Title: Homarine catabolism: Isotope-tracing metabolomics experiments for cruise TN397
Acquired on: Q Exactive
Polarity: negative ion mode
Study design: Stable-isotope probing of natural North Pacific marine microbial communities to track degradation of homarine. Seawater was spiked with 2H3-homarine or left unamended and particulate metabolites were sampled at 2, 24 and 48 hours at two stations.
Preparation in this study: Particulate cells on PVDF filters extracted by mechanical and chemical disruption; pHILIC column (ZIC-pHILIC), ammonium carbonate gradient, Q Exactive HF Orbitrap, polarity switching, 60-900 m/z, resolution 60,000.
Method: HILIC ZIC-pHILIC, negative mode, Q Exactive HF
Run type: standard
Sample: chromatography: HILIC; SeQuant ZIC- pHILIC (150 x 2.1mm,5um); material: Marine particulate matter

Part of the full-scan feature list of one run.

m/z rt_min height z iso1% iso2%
72.9920 6.07 9.1e4 - - -
200.0576 6.07 7.1e4 - - -
159.0306 6.07 6.0e4 - - -
84.0273 6.09 1.2e5 - - -
179.0570 6.09 9.3e4 - - -
143.0356 6.10 1.2e5 - - -
61.0041 6.10 1.1e5 - - -
94.0036 6.10 8.0e4 - - -
255.1004 6.10 7.1e4 - - -
121.0592 6.12 8.8e4 - - -
61.1150 6.13 3.6e5 - - -
225.0893 6.13 1.8e5 - - -
100.7619 6.13 1.6e5 - - -
210.0785 6.13 1.5e5 - - -
216.0891 6.13 1.5e5 - - -
201.0781 6.13 1.2e5 - - -
149.0826 6.13 1.2e5 - - -
196.0626 6.13 1.2e5 - - -
117.0449 6.13 1.2e5 - - -
155.0356 6.13 1.1e5 - - -
237.0894 6.13 9.7e4 - - -
110.0238 6.13 7.8e4 - - -
96.9838 6.13 6.9e4 - - -
230.1048 6.15 8.1e4 - - -
68.0243 6.15 8.1e4 - - -
135.9702 6.16 1.1e5 - - -
87.0189 6.16 9.9e4 - - -
90.9703 6.16 7.9e4 - - -
243.1003 6.18 1.1e5 - - -
154.0866 6.18 1.1e5 - - -
201.0892 6.20 6.5e4 - - -
102.0550 6.24 1.5e5 - - -
168.0496 6.24 1.2e5 - - -
115.0503 6.24 7.7e4 - - -
92.0326 6.27 1.3e5 - - -
100.7619 6.29 1.5e5 - - -
121.0286 6.29 1.3e5 - - -
101.0760 6.31 3.3e5 - - -
115.0391 6.31 1.2e5 - - -
100.9701 6.32 5.4e5 - - -
75.0076 6.34 5.9e5 - - -
100.7619 6.34 2.0e5 - - -
157.1228 6.34 1.4e5 - - -
74.9927 6.34 1.0e5 - - -
61.9982 6.35 1.8e5 - - -
143.1070 6.35 1.4e5 - - -
256.2367 6.35 1.3e5 - - -
61.0024 6.43 2.5e5 - - -
160.0510 6.43 2.4e5 - - -
119.0241 6.43 1.9e5 - - -
204.0889 6.43 1.5e5 - - -
210.0785 6.43 1.5e5 - - -
139.0505 6.43 1.3e5 - - -
72.9920 6.43 1.0e5 - - -
144.0559 6.44 4.3e5 - - -
101.0039 6.44 4.0e5 - - -
134.0715 6.44 3.0e5 - - -
190.0731 6.44 2.1e5 - - -
104.0244 6.44 2.0e5 - - -
148.0621 6.44 1.9e5 - - -
92.0325 6.44 1.8e5 - - -
184.0623 6.44 1.8e5 - - -
122.0715 6.44 1.4e5 - - -
183.0671 6.44 1.4e5 - - -
94.0401 6.44 1.3e5 - - -
188.0576 6.44 1.2e5 - - -
225.0894 6.44 1.2e5 - - -
211.0734 6.44 8.1e4 - - -
96.9590 6.46 3.1e5 - - -
213.0729 6.46 1.3e5 - - -
164.0459 6.46 1.3e5 - - -
135.9702 6.46 1.2e5 - - -
142.0403 6.48 1.3e5 - - -
108.0193 6.49 4.7e5 - - -
107.0372 6.49 2.3e5 - - -
158.0717 6.49 2.2e5 - - -
173.0463 6.49 2.1e5 - - -
80.0243 6.49 2.1e5 - - -
216.0891 6.49 2.0e5 - - -
166.0617 6.49 1.9e5 - - -
152.0458 6.49 1.8e5 - - -
123.0190 6.49 1.6e5 - - -
133.0592 6.49 1.5e5 - - -
84.0273 6.49 1.4e5 - - -
96.0082 6.49 1.4e5 - - -
120.0194 6.49 1.1e5 - - -
95.0604 6.49 1.1e5 - - -
84.0080 6.51 3.3e5 - - -
143.0355 6.51 1.0e5 - - -
203.0936 6.52 1.3e5 - - -
108.0386 6.54 2.0e5 - - -
109.0509 6.54 1.8e5 - - -
99.0190 6.57 4.0e5 - - -
128.0344 6.57 3.7e5 - - -
112.0506 6.57 1.5e5 - - -
63.9995 6.57 1.2e5 - - -
95.9791 6.58 4.6e5 - - -
98.0348 6.58 1.6e5 - - -
90.9702 6.58 1.4e5 - - -
227.0788 6.58 1.3e5 - - -
